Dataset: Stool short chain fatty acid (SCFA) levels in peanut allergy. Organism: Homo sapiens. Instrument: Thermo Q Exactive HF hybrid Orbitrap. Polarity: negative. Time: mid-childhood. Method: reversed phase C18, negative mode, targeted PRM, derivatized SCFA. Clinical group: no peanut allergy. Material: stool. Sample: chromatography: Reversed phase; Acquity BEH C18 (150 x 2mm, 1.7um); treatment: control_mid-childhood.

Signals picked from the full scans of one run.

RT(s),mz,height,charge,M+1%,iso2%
636,362.1722,1.2e4,-,-,-
636,395.1509,4.4e3,-,-,-
636,457.1842,2.3e4,1,26,-
636,449.1229,7.1e3,-,-,-
636,493.1609,5.2e3,-,-,-
636,371.1065,4.6e3,-,-,-
636,159.8929,4.2e3,-,-,-
636,336.8559,4.0e3,-,-,-
636,322.9042,4.6e3,-,-,-
636,157.8713,5.2e3,-,-,-
636,322.8931,4.5e3,-,-,-
636,240.1260,3.7e3,-,-,-
637,171.8311,6.8e3,-,-,-
637,180.8121,4.3e3,-,-,-
637,237.8972,3.6e3,-,-,-
637,372.1756,1.6e4,-,-,-
638,347.0102,1.2e4,-,-,-
638,318.1070,5.5e3,-,-,-
638,290.1973,5.1e3,-,-,-
638,228.9937,4.8e3,-,-,-
638,181.9166,4.0e3,-,-,-
638,337.8886,3.6e3,-,-,-
638,270.0884,1.9e4,-,-,-
638,305.1183,1.3e4,-,-,-
638,296.1250,9.1e3,-,-,-
638,349.0079,7.3e3,-,-,-
638,251.1168,7.1e3,-,-,-
638,319.8876,4.2e3,-,-,-
638,175.9679,4.1e3,-,-,-
638,227.1285,2.0e4,-,-,-
638,157.8712,5.1e3,-,-,-
639,495.3175,1.1e4,-,-,-
639,397.2229,6.0e3,-,-,-
639,273.9233,4.9e3,-,-,-
639,235.9903,8.3e3,-,-,-
639,174.9964,4.8e3,-,-,-
639,297.2440,4.5e3,-,-,-
639,466.2346,4.2e3,-,-,-
639,183.9124,4.0e3,-,-,-
639,264.8591,3.7e3,-,-,-
